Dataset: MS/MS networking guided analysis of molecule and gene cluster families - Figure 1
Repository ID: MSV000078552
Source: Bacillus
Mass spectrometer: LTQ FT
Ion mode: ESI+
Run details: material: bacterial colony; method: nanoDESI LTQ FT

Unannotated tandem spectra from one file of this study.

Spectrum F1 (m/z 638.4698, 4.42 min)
621.057 (949)
619.975 (668)
592.940 (999)
591.962 (410)
570.890 (609)
569.891 (376)
503.006 (543)
311.372 (374)
301.271 (388)
283.338 (319)

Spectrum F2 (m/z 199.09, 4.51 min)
189.128 (93)
181.107 (999)
180.139 (590)
171.212 (59)
163.050 (307)
157.124 (107)
155.039 (420)
154.114 (827)
153.126 (63)
130.037 (150)

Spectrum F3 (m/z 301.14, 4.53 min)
283.156 (601)
282.119 (142)
272.108 (138)
255.182 (94)
245.177 (141)
232.961 (738)
232.203 (999)
212.140 (129)
211.101 (70)
165.066 (60)

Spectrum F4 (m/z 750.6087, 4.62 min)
733.760 (88)
732.931 (327)
731.933 (287)
731.261 (90)
705.141 (217)
704.001 (163)
683.059 (95)
682.042 (123)
413.352 (999)
397.434 (93)

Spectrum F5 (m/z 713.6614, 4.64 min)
696.358 (435)
695.501 (791)
694.631 (999)
668.202 (294)
666.892 (420)
652.117 (274)
593.207 (265)
592.139 (465)
527.249 (840)
470.938 (332)

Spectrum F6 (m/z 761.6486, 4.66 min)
744.394 (449)
743.426 (999)
742.388 (740)
717.404 (156)
686.994 (197)
647.297 (160)
630.402 (182)
629.369 (164)
590.137 (158)
419.124 (160)

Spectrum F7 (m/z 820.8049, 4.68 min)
808.782 (126)
801.623 (162)
800.351 (476)
799.398 (999)
773.411 (174)
703.468 (120)
663.428 (140)
594.356 (154)
502.915 (120)
501.323 (169)

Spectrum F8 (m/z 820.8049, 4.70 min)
799.446 (999)
798.409 (758)
797.361 (672)
772.503 (140)
743.555 (151)
687.465 (154)
636.338 (168)
593.308 (148)
592.375 (138)
502.888 (148)

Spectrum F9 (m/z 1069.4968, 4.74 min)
1052.529 (496)
1051.559 (480)
1050.560 (244)
1042.518 (478)
1041.555 (999)
1040.602 (598)
1026.517 (286)
1025.516 (661)
1024.577 (313)
940.537 (155)

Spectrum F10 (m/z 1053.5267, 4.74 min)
1037.505 (100)
1036.573 (401)
1035.537 (418)
1026.566 (446)
1025.544 (999)
1023.644 (92)
1010.552 (224)
1009.616 (474)
1008.867 (184)
924.522 (141)

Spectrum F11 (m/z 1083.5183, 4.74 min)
1067.552 (149)
1066.511 (468)
1065.547 (407)
1064.740 (154)
1056.538 (575)
1055.582 (999)
1054.778 (305)
1040.560 (324)
1039.594 (641)
1038.571 (191)

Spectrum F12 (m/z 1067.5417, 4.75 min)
1051.575 (87)
1050.585 (422)
1049.515 (436)
1040.573 (489)
1039.549 (999)
1037.573 (102)
1024.653 (242)
1023.594 (570)
1022.594 (141)
938.578 (116)

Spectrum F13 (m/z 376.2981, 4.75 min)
359.408 (436)
358.185 (999)
357.261 (779)
345.192 (217)
340.254 (195)
339.244 (144)
332.302 (259)
263.104 (146)
258.242 (159)
244.212 (170)

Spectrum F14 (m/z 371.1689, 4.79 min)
359.392 (44)
354.248 (244)
353.244 (805)
352.259 (314)
325.225 (44)
282.181 (51)
254.203 (999)
240.143 (150)
220.162 (83)
199.136 (134)

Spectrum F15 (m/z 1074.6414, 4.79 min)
1056.594 (231)
1045.544 (292)
1031.610 (206)
1002.642 (171)
961.495 (302)
831.482 (380)
830.518 (999)
724.573 (211)
723.442 (677)
479.229 (184)

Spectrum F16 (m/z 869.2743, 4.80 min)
852.337 (285)
851.403 (606)
850.376 (663)
849.411 (253)
832.434 (137)
825.516 (167)
824.409 (164)
808.382 (191)
535.115 (181)
527.323 (999)

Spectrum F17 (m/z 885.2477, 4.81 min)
867.435 (389)
866.381 (724)
865.388 (999)
840.530 (192)
791.367 (461)
766.486 (150)
752.412 (190)
703.407 (156)
702.352 (434)
660.327 (327)

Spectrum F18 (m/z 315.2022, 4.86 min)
298.261 (52)
297.199 (999)
296.176 (336)
279.263 (96)
278.206 (107)
267.180 (184)
230.131 (31)
212.223 (38)
208.191 (551)
196.176 (111)

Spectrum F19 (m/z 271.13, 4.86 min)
254.189 (28)
253.189 (137)
227.142 (184)
225.176 (60)
211.160 (111)
207.167 (57)
200.079 (666)
182.138 (999)
165.148 (66)
138.157 (20)

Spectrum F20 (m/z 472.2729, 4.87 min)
463.062 (55)
462.114 (40)
455.368 (40)
454.316 (174)
453.285 (157)
436.343 (46)
428.166 (58)
383.261 (41)
355.334 (49)
140.106 (999)

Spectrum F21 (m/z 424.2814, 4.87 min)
415.497 (185)
414.360 (267)
407.195 (265)
406.288 (997)
405.212 (999)
365.211 (257)
334.233 (327)
266.180 (379)
265.166 (220)
237.135 (980)

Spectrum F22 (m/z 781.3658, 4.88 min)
764.396 (139)
763.359 (465)
762.430 (250)
736.043 (113)
689.448 (770)
619.464 (147)
618.532 (123)
600.383 (535)
558.297 (999)
556.310 (129)

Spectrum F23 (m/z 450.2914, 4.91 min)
441.087 (108)
433.280 (102)
432.252 (199)
431.316 (117)
404.077 (134)
403.027 (999)
381.097 (401)
342.130 (84)
330.309 (148)
222.965 (523)

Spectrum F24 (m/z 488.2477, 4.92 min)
478.520 (307)
471.360 (282)
470.341 (744)
469.299 (999)
452.222 (126)
451.279 (128)
445.467 (129)
444.306 (267)
443.406 (176)
398.254 (132)

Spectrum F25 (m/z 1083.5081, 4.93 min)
1068.525 (186)
1067.518 (452)
1066.523 (418)
1058.545 (188)
1057.556 (530)
1056.519 (999)
1055.805 (141)
1041.547 (297)
1040.591 (626)
1039.777 (173)

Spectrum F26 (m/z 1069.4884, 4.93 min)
1054.468 (148)
1053.491 (474)
1052.590 (428)
1043.544 (446)
1042.551 (999)
1041.760 (183)
1040.506 (151)
1027.546 (261)
1026.568 (595)
1025.709 (220)

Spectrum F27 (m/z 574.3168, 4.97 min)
564.611 (218)
557.330 (210)
556.277 (734)
555.364 (999)
538.243 (166)
529.357 (150)
484.474 (169)
460.392 (184)
458.286 (158)
442.287 (193)

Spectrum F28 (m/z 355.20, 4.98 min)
338.277 (204)
337.258 (999)
320.212 (69)
319.219 (362)
289.244 (93)
266.284 (107)
248.187 (92)
224.083 (269)
183.158 (205)
165.192 (79)

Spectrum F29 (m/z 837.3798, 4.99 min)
821.565 (214)
820.323 (580)
819.396 (999)
818.345 (742)
792.493 (188)
721.723 (158)
708.393 (179)
333.179 (234)
332.260 (163)
331.204 (175)

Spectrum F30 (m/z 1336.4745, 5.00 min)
1293.450 (839)
1292.463 (999)
1278.367 (333)
1277.345 (550)
1249.446 (256)
1248.495 (264)
1175.341 (183)
1146.376 (354)
1145.302 (500)
630.205 (365)
